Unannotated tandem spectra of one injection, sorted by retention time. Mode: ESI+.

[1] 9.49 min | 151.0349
MZ:
68.9781,81.0728,84.9598,86.9595,86.9989,88.9782,92.9977,93.0685,100.9328,101.0100,102.9755,103.0135,104.9557,107.0833,118.9158,119.0083,119.0225,122.9458,123.1139,126.9685,133.0255,133.1380,134.0421,148.0873,151.0358
Intensity:
0.16,0.12,0.76,0.68,0.02,0.18,0.03,0.08,0.14,0.15,0.11,1.00,0.16,0.13,0.03,0.13,0.08,0.13,0.22,0.09,0.26,0.01,0.09,0.11,0.06

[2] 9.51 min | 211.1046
MZ:
68.9794,71.0481,72.9896,82.0659,84.9597,100.9324,105.0267,113.0586,124.0747,131.0020,132.9002,135.0460,146.9974,148.9436,149.0148,150.9618,153.0402,153.9198,155.9497,158.9985,160.9833,161.0191,162.9822,164.0146,164.9853,165.1295,166.9333,175.1337,176.0350,178.9589,179.0305,182.9334,182.9752,192.9395,192.9852,196.8722
Intensity:
0.29,0.60,0.18,0.32,0.86,0.18,0.32,0.21,0.25,0.63,0.43,0.41,0.45,0.17,0.33,0.46,0.26,0.45,0.44,0.65,0.66,0.75,0.73,0.42,0.59,0.23,0.34,0.34,0.40,1.00,0.41,0.55,0.43,0.78,0.43,0.60

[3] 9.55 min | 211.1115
MZ:
53.9764,57.0676,58.0624,70.0615,70.9778,84.9591,86.9506,86.9663,100.9299,102.9500,131.0070,132.8986,146.9608,147.0376,148.9651,149.0002,150.9682,151.0773,152.9690,153.0681,160.9718,160.9891,161.0234,164.9399,164.9857,166.9578,170.9439,178.9151,178.9664,179.0368,180.9947,181.0717,192.9352,192.9941,193.0552,193.0776
Intensity:
0.20,0.11,0.44,0.12,0.17,1.00,0.24,0.37,0.37,0.24,0.77,0.25,0.12,0.28,0.31,0.21,0.29,0.25,0.36,0.24,0.13,0.12,0.87,0.17,0.31,0.23,0.21,0.13,0.62,0.20,0.20,0.14,0.31,0.26,0.23,0.12

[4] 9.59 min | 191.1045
MZ:
51.9355,75.0001,79.0005,81.9488,84.9579,101.9848,105.0294,112.9896,113.0258,114.9448,114.9709,115.0225,122.9420,126.9504,126.9676,127.0078,128.9418,129.0007,129.0674,130.0113,130.9218,133.0257,144.9912,146.9563,158.9916,159.0851,161.0321,166.1168,170.0739,170.9308,172.9339,176.9320,176.9602,177.9306,177.9560,177.9917
Intensity:
0.15,0.24,0.46,0.28,1.00,0.36,0.04,0.51,0.09,0.56,0.67,0.24,0.41,0.38,0.29,0.48,0.34,0.61,0.17,0.51,0.10,0.04,0.43,0.32,0.21,0.24,0.34,0.20,0.47,0.33,0.92,0.53,0.06,0.77,0.13,0.03

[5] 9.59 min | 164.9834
MZ:
56.9395,68.9829,86.9563,88.9675,100.9306,101.0072,106.9632,117.0290,128.9936,132.8999,132.9576,133.0337,147.0384,164.9825
Intensity:
0.01,0.02,0.02,0.09,0.03,0.12,0.01,0.01,0.01,0.02,1.00,0.19,0.05,0.12

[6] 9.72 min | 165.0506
MZ:
55.9344,56.0484,56.9422,60.9877,68.9816,70.0286,72.9358,73.0040,74.9530,84.9591,86.9523,87.0170,87.9564,88.9680,89.0121,99.9341,100.9318,101.0077,102.9675,103.0143,103.9896,104.0141,104.9963,106.9682,116.9934,117.0298,119.0100,121.0706,128.9651,132.9028,132.9588,133.0229,134.0297,146.9560,147.0017,147.0399
Intensity:
0.01,0.01,0.36,0.02,0.16,0.01,0.02,0.02,0.02,0.08,0.52,0.02,0.01,1.00,0.01,0.01,0.70,0.22,0.03,0.03,0.01,0.02,0.02,0.02,0.03,0.10,0.04,0.04,0.02,0.04,0.12,0.03,0.03,0.01,0.02,0.06

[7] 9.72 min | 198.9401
MZ:
84.9593,85.0490,85.9326,88.9541,88.9782,102.9312,104.9452,104.9579,105.0712,105.1188,109.0982,115.0189,120.9520,124.9397,130.9987,134.9444,135.0189,135.0782,136.9837,137.0353,139.1098,146.9565,148.9544,149.0081,150.9632,150.9946,154.9485,154.9616,155.9308,166.9587,167.0211,167.0438,170.9617,190.9098
Intensity:
1.00,0.02,0.02,0.05,0.32,0.06,0.08,0.09,0.17,0.01,0.08,0.02,0.24,0.08,0.14,0.07,0.08,0.09,0.03,0.18,0.13,0.11,0.09,0.16,0.24,0.07,0.08,0.01,0.14,0.14,0.09,0.18,0.07,0.05

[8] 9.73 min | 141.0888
MZ:
64.9349,66.9688,67.9359,76.9978,78.9677,79.0133,79.0498,80.9920,81.0676,84.9599,89.0159,95.0063,95.0844,96.9242,97.9673,100.9334,107.0089,108.9737,109.0234,113.0438,116.9288,121.0417,122.9484,131.8820,135.0795
Intensity:
0.09,0.05,0.05,0.25,0.07,1.00,0.02,0.09,0.06,0.13,0.04,0.01,0.01,0.17,0.14,0.06,0.06,0.06,0.26,0.12,0.05,0.08,0.08,0.02,0.05

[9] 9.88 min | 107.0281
MZ:
58.9681,59.0067,62.9810,74.9283,74.9701,75.0008,76.0695,79.0500,88.9499,88.9790,89.0158,90.9958,103.0025
Intensity:
0.06,0.63,0.11,0.15,0.04,1.00,0.06,0.02,0.21,0.04,0.20,0.06,0.03

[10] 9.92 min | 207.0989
MZ:
84.9603,105.0326,107.0054,107.0300,118.0125,124.9614,126.9445,126.9612,128.9855,134.0988,156.9529,156.9684,160.9916,161.0353,170.9556,170.9881,174.9134,174.9372,174.9934,188.9034,207.0994
Intensity:
0.54,0.31,0.84,0.10,0.77,0.20,0.25,0.05,0.50,0.51,0.29,0.34,0.80,0.03,0.28,0.80,0.14,0.28,0.44,0.42,1.00

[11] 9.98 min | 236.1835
MZ:
58.0622,90.9757,101.0552,159.0642,203.9535,203.9988,204.0364,204.0744,204.1687,204.8950,204.9658,205.0290,209.9179,209.9529,217.9368,217.9965,218.0265,218.1137,218.9004,218.9302,227.9870,236.1848
Intensity:
0.06,0.06,0.12,0.04,0.01,0.11,0.10,0.01,0.01,0.02,0.08,0.03,0.10,0.01,0.05,0.06,0.01,0.01,0.03,0.04,0.03,1.00

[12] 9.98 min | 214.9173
MZ:
57.0704,84.9604,136.9324,150.9471,170.9188,178.9353,182.9371,182.9714,183.0061,186.9175,194.9309,196.9693,196.9966,197.0330,197.1187,214.9162
Intensity:
0.05,0.06,0.04,0.03,0.16,0.01,0.24,0.04,0.01,0.05,0.03,0.07,0.13,0.03,0.04,1.00

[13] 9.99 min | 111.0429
MZ:
55.0519,76.0432,82.9593,83.0073,83.0494,83.9310,84.9593,92.9417,93.0000,93.0091,93.0653,111.0436
Intensity:
0.11,0.17,0.08,0.07,0.25,0.02,0.11,0.04,0.11,0.08,0.06,1.00

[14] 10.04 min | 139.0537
MZ:
75.0024,88.9527,98.9736,106.9568,107.0270,110.1158,110.9541,120.9758,121.0031,121.0446,129.9848,130.0057,130.1131,139.0541
Intensity:
0.04,0.12,0.10,0.04,0.71,0.01,0.04,0.07,0.09,0.24,0.09,0.01,0.09,1.00

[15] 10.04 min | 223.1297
MZ:
57.0680,68.9608,74.0048,77.9388,84.9592,128.9459,128.9965,139.0363,144.9746,148.9581,148.9765,153.9555,158.9194,158.9538,165.9742,168.0635,172.9332,172.9846,173.0174,174.9380,176.9893,180.9179,180.9645,181.0091,190.9145,190.9419,190.9581,193.0487,204.9767,205.9805,206.2046,208.8537,211.1351,223.1264
Intensity:
0.20,0.22,0.31,0.04,0.20,0.29,0.09,0.17,0.19,0.21,0.03,0.37,0.36,0.65,0.33,0.51,1.00,0.25,0.06,0.10,0.15,0.39,0.88,0.07,0.15,0.24,0.04,0.37,0.24,0.28,0.07,0.07,0.14,0.24

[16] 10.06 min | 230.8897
MZ:
84.9595,97.0980,139.0730,142.0104,156.8884,157.1097,166.9351,167.0424,167.0683,168.9385,171.0258,180.9724,181.0369,184.8704,186.9027,194.9899,196.9507,196.9936,198.9393,198.9817,199.0322,199.1449,199.9997,201.8180,211.0135,212.8800,212.9102,212.9410,212.9963,214.0994,230.8924
Intensity:
0.13,0.02,0.02,0.03,0.07,0.03,0.12,0.24,0.09,0.21,0.04,0.06,0.22,0.02,0.12,0.05,0.37,0.03,1.00,0.87,0.04,0.02,0.08,0.01,0.10,0.11,0.02,0.15,0.10,0.11,0.73

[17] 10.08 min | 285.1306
MZ:
90.9731,123.0802,161.0926,163.9119,174.9545,188.9129,189.1225,192.9897,193.0708,204.9042,204.9977,206.9010,206.9938,208.9498,213.8852,216.9359,222.8847,223.8849,224.9642,232.1827,232.9478,233.1649,234.9457,235.0250,235.0582,235.1126,240.1304,242.9184,248.9123,249.0341,250.8853,252.9425,252.9827,266.8976,267.9236,285.1298
Intensity:
0.16,0.18,0.26,0.08,0.33,0.08,0.17,0.08,0.33,0.08,0.33,0.09,0.26,0.49,0.07,0.25,0.29,0.07,0.21,0.15,0.18,0.12,0.55,0.24,0.24,0.12,0.43,0.10,0.27,0.13,0.30,0.28,0.17,0.07,0.21,1.00

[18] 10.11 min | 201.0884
MZ:
58.0696,84.9593,88.9743,98.0599,99.0142,106.9435,106.9956,108.0442,108.0716,111.0420,118.9515,119.9497,119.9773,124.0407,126.9369,134.9360,134.9889,136.9300,136.9664,138.9024,143.9492,150.9468,154.9566,157.9223,168.9364,168.9581,169.0118,169.0286,173.1054,181.0526,194.9037
Intensity:
0.03,1.00,0.13,0.79,0.31,0.99,0.04,0.79,0.05,0.18,0.48,0.41,0.07,0.59,0.29,0.64,0.02,0.77,0.10,0.34,0.78,0.49,0.21,0.31,0.19,0.49,0.34,0.10,0.24,0.38,0.50

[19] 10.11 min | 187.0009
MZ:
56.9404,56.9612,61.0409,61.0813,69.9481,70.0643,84.9583,84.9817,92.9982,95.0066,106.9564,108.9664,109.0644,116.9765,116.9945,123.0751,124.9623,125.0057,125.0294,130.9975,133.9630,133.9735,133.9894,138.9797,139.0197,139.9054,139.9268,142.1215,148.1802,155.0016
Intensity:
0.10,0.05,0.53,0.04,0.02,0.21,1.00,0.07,0.08,0.36,0.15,0.29,0.10,0.19,0.03,0.08,0.72,0.03,0.01,0.05,0.15,0.13,0.03,0.91,0.03,0.24,0.03,0.23,0.03,0.38

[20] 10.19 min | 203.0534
MZ:
104.9577,105.0052,138.9676,143.0625,152.9797,153.9809,155.1772,166.9895,170.9196,170.9393,170.9667,170.9888,171.0454,171.0665,171.1983,174.9663,177.1836,185.0061,185.0796,185.0969,185.1299,185.2081,188.9958,201.1367,203.0516
Intensity:
0.12,0.01,0.06,0.03,0.12,0.03,0.02,0.08,0.04,0.15,0.07,0.31,0.06,0.02,0.01,0.05,0.01,0.50,0.01,0.03,0.02,0.01,0.04,0.05,1.00

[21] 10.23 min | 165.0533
MZ:
55.9339,56.9419,58.0653,68.9816,74.9526,77.0161,78.9982,84.9570,86.9523,87.0179,87.9582,88.9685,93.0691,100.9313,101.0076,101.9263,101.9396,102.0107,103.0144,105.0338,105.0690,112.0767,114.9557,116.9952,117.0287,118.9914,123.0687,128.9358,132.9035,132.9570,133.0251,133.0511,135.0472,147.0021,147.0412,160.9397
Intensity:
0.02,0.33,0.04,0.19,0.03,0.02,0.03,0.04,0.45,0.02,0.02,1.00,0.03,0.56,0.28,0.03,0.03,0.03,0.17,0.01,0.02,0.02,0.03,0.02,0.13,0.04,0.02,0.06,0.05,0.04,0.04,0.02,0.16,0.02,0.06,0.02

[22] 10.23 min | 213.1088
MZ:
69.0702,69.0891,82.9983,84.9599,85.0235,86.0945,88.0730,88.9974,97.0655,98.0633,99.0425,104.9568,130.9450,133.0029,133.0175,134.9429,134.9668,145.0046,147.0193,148.9977,150.9642,155.9405,162.9169,162.9592,163.0157,163.9561,165.9372,166.9150,177.0319,178.8934,180.9518,180.9759,181.0297,181.0437,181.1062,196.9858
Intensity:
0.27,0.04,0.16,1.00,0.16,0.13,0.03,0.07,0.09,0.15,0.11,0.10,0.04,0.17,0.05,0.36,0.15,0.15,0.17,0.09,0.03,0.09,0.03,0.19,0.37,0.02,0.02,0.02,0.33,0.09,0.11,0.13,0.07,0.02,0.28,0.04

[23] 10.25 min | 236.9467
MZ:
84.9592,90.9790,120.9736,170.9358,172.9831,173.0792,175.0005,177.0820,182.8906,187.0027,204.8829,204.9408,204.9586,205.0117,205.0584,205.9252,215.1355,218.9320,218.9670,219.0128,219.1980,236.9481
Intensity:
0.05,0.19,0.04,0.15,0.03,0.12,0.14,0.08,0.02,0.10,0.06,0.25,0.36,0.28,0.03,0.02,0.06,0.09,0.06,0.05,0.02,1.00

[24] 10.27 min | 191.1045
MZ:
52.9390,56.9393,72.9355,72.9618,81.9467,84.9588,96.0136,98.9861,102.0380,112.9594,114.9651,115.0263,118.9238,119.0525,126.9484,127.9502,129.9728,130.0132,132.8976,133.0026,133.0499,142.9232,147.0613,154.9740,158.9643,163.0123,163.0767,170.9374,172.2137,172.9357,172.9530,172.9991,173.0155,173.9653,180.8995,191.1017
Intensity:
0.10,0.37,0.62,0.04,0.21,1.00,0.61,0.53,0.24,0.13,0.23,0.10,0.12,0.43,0.22,0.08,0.43,0.35,0.06,0.43,0.04,0.25,0.06,0.14,0.19,0.24,0.31,0.38,0.06,0.15,0.25,0.16,0.07,0.21,0.41,0.16

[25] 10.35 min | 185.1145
MZ:
55.0158,56.9627,57.0299,57.0493,83.0831,88.9535,90.9957,95.0814,101.0376,104.9597,105.0092,106.9735,107.0138,110.9602,111.0833,120.9565,121.0051,122.9678,124.8933,124.9720,133.0238,135.0203,136.0730,136.9846,137.1372,139.1151,141.0849,149.0452,149.0911,150.0389,152.9056,152.9783,153.0342,154.9977,167.8476,185.1141
Intensity:
0.25,0.06,0.09,0.02,0.14,0.25,0.10,0.11,0.09,0.13,0.10,0.12,0.15,0.09,0.08,0.12,0.30,0.11,0.02,0.13,0.12,0.17,0.16,1.00,0.03,0.16,0.12,0.06,0.06,0.03,0.11,0.13,0.18,0.05,0.05,0.21

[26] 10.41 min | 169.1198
MZ:
60.9353,60.9866,75.0226,81.0716,82.9608,84.9594,86.9568,88.9308,88.9982,90.9489,92.9644,92.9927,93.0118,93.0691,95.0032,95.0849,100.9496,103.0147,104.9265,106.9419,107.0272,107.0827,108.9723,109.0983,118.9541,119.0084,119.0599,119.9624,122.9486,133.0246,136.9309,137.0209,137.9021,151.0323,151.1132,160.9399
Intensity:
0.06,0.02,0.03,0.08,0.02,0.10,0.02,0.03,0.12,0.20,0.04,0.04,0.03,0.04,0.05,0.07,0.02,0.34,0.01,0.05,0.06,0.03,0.18,0.02,0.11,1.00,0.01,0.01,0.05,0.21,0.07,0.14,0.11,0.02,0.06,0.04

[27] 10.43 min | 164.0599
MZ:
84.9593,85.9436,86.9526,88.9685,101.9388,103.9548,107.0697,113.9404,117.9719,118.9424,124.8907,130.9436,130.9629,131.9514,132.8374,132.9579,133.0378,133.8486,133.9665,135.9104,146.0087,146.0401,146.9601,147.9912,148.9390,149.9589,164.0592
Intensity:
0.03,0.08,0.05,0.22,0.06,0.05,0.07,0.04,0.04,0.02,0.01,0.04,0.07,1.00,0.02,0.67,0.05,0.02,0.21,0.04,0.03,0.04,0.03,0.06,0.07,0.05,0.42

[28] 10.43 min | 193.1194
MZ:
51.9382,79.0137,82.9520,84.9589,85.0027,85.0330,104.9918,105.0422,128.9532,128.9702,129.0010,130.9544,131.0078,131.0301,131.0889,132.9211,132.9707,142.9855,146.9590,147.0028,147.0643,148.9565,149.9460,157.9671,158.0864,160.9890,161.0179,175.9624,176.9589,176.9934,179.0291,193.1215
Intensity:
0.20,0.15,0.11,1.00,0.02,0.18,0.20,0.02,0.12,0.19,0.16,0.16,0.55,0.14,0.07,0.17,0.16,0.15,0.12,0.31,0.01,0.09,0.01,0.13,0.11,0.12,0.19,0.23,0.15,0.09,0.14,0.56

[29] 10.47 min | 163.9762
MZ:
56.9422,84.9577,89.0533,89.9406,97.9598,99.9378,101.9373,101.9493,103.9544,105.9474,113.9378,115.9669,117.9868,129.9339,130.9627,131.9042,131.9535,132.0096,132.0290,132.9579,133.0308,133.9614,136.0197,142.0692,146.0072,146.0478,147.9662,155.0259,163.9764
Intensity:
0.04,0.07,0.02,0.03,0.07,0.01,0.10,0.03,0.14,0.04,0.02,0.05,0.16,0.04,0.17,0.02,0.99,0.02,0.06,0.38,0.09,0.02,0.09,0.06,0.14,0.08,0.10,0.03,1.00

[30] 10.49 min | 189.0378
MZ:
60.0565,73.0658,77.0029,84.9561,87.0793,90.0102,90.0522,92.9003,94.0736,109.1036,112.9006,123.0048,127.0030,131.1634,134.9767,135.0233,138.9627,144.9410,152.9801,156.9715,157.0353,167.0983
Intensity:
0.37,0.05,0.47,0.36,0.55,0.65,0.03,0.17,0.31,0.17,0.44,0.39,1.00,0.07,0.35,0.25,0.44,0.04,0.63,0.96,0.31,0.16

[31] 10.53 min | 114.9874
MZ:
68.9779,74.9517,84.9600,86.9374,104.9572,105.9663,114.9869
Intensity:
0.04,0.08,0.13,0.13,0.09,0.12,1.00

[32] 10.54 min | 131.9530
MZ:
67.9376,83.9526,84.9591,84.9908,85.9423,85.9641,85.9897,86.0954,87.0775,87.9699,88.9657,99.9353,100.9312,100.9775,101.0068,101.0507,101.9382,102.0145,102.0582,102.8822,103.9291,103.9508,110.9489,111.0012,115.9679,122.9494,122.9942
Intensity:
0.06,0.24,0.49,0.01,0.09,0.27,0.02,0.37,0.13,0.12,0.28,0.17,0.21,0.02,1.00,0.01,0.12,0.44,0.02,0.02,0.17,0.03,0.50,0.01,0.26,0.34,0.19

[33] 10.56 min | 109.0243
MZ:
56.9652,64.9976,77.0394,79.0119,80.9900,84.9580,88.9680,92.9824,95.0071,99.9744,101.0094,107.0306,107.0484,107.0757,109.0229
Intensity:
0.06,0.12,0.04,0.62,0.05,0.07,0.07,0.16,0.16,0.09,0.10,0.11,0.02,0.03,1.00

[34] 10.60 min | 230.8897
MZ:
52.9499,84.9565,120.9907,158.0355,166.9382,166.9557,166.9958,172.0534,175.7895,194.9062,195.0405,198.9092,198.9388,198.9848,199.0204,199.0611,200.1726,212.9465,213.0008,213.0326,213.1447,213.7845,214.0977,221.9135,230.8888
Intensity:
0.03,0.06,0.07,0.25,0.06,0.03,0.05,0.04,0.02,0.02,0.02,0.02,1.00,0.63,0.46,0.09,0.07,0.17,0.18,0.06,0.16,0.01,0.15,0.06,0.67

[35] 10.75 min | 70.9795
MZ:
56.9649,70.9789
Intensity:
0.23,1.00

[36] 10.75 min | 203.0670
MZ:
57.0315,70.9804,81.0719,84.9597,104.9564,107.0490,114.9612,120.9520,122.9691,127.0068,135.0778,136.9845,138.8838,138.9619,139.0535,141.0347,142.9188,142.9315,146.8567,146.9440,147.1173,152.9785,153.0328,154.9956,157.0704,160.9796,166.9944,167.0318,170.9543,170.9868,171.0077,174.9015,184.9739,184.9980,185.0264,188.0451
Intensity:
0.12,0.04,0.12,0.32,0.14,0.20,0.05,0.10,0.46,0.07,0.04,0.07,0.04,0.16,0.06,0.03,0.09,0.02,0.03,0.11,0.14,1.00,0.09,0.03,0.05,0.07,0.82,0.03,0.07,0.15,0.07,0.09,0.04,0.12,0.13,0.09

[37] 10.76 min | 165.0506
MZ:
86.9527,88.9683,97.9928,101.0072,132.9021,132.9582,133.0341,147.0052,147.0393,165.0515
Intensity:
0.01,0.10,0.01,0.09,0.01,1.00,0.28,0.02,0.02,0.11

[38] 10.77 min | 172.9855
MZ:
75.0244,84.9562,84.9782,96.9597,123.0785,124.9517,127.0366,132.9398,140.9106,140.9546,140.9782,141.0025,141.0561,141.0798,154.9745,155.0069,155.0345,155.1053,159.0153,159.0405,172.9850
Intensity:
0.01,0.04,0.06,0.06,0.03,0.04,0.08,0.05,0.04,0.23,0.10,0.55,0.11,0.02,0.20,0.01,0.01,0.19,0.09,0.01,1.00

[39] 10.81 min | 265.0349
MZ:
56.0461,61.0055,68.9951,84.9583,105.0310,127.0072,137.0836,138.0644,140.9124,142.9769,145.0143,154.9523,157.8992,172.9383,175.0080,175.0299,181.2238,184.0911,184.1214,191.1037,192.9369,200.9328,201.0001,201.9677,214.9194,214.9747,215.8563,228.9617,230.9847,232.9065,232.9913,233.0761,246.9147,246.9603,247.1686,265.0330
Intensity:
0.26,0.18,0.21,1.00,0.87,0.66,0.29,0.53,0.90,0.24,0.36,0.26,0.93,0.28,0.53,0.12,0.07,0.10,0.34,0.80,0.41,0.12,0.89,0.43,0.77,0.63,0.16,0.15,0.09,0.29,0.10,0.37,0.35,0.34,0.45,0.07

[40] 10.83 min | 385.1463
MZ:
113.9627,115.0711,121.1010,123.0381,133.0014,195.0605,210.0038,213.0724,224.9111,224.9670,252.1587,255.0737,267.9998,270.8942,281.0992,282.1023,283.0674,288.8895,299.1077,299.7220,300.8674,307.2404,311.2125,316.8905,320.8784,325.1683,334.8691,335.3329,335.8614,339.0532,341.1354,346.9692,349.1801,354.0276,361.1358,385.1456
Intensity:
0.02,0.03,0.01,0.03,0.01,0.22,0.02,0.36,0.08,0.01,0.05,0.06,0.02,0.03,0.40,0.02,0.01,0.01,0.41,0.02,0.02,0.01,0.01,0.01,0.04,0.01,0.01,0.01,0.02,0.03,0.02,0.01,0.02,0.04,0.07,1.00

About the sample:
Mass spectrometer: 6545 Q-TOF LC/MS
Study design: Bronchoalveolar lavage fluid from mice with or without induced acute respiratory distress syndrome was analysed by untargeted metabolomics. ARDS mice were treated with engineered extracellular vesicles carrying IL-10 or IL-4, and compared with sham-treated and LPS-only mice and with healthy controls.
Sample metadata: run type: blank
Data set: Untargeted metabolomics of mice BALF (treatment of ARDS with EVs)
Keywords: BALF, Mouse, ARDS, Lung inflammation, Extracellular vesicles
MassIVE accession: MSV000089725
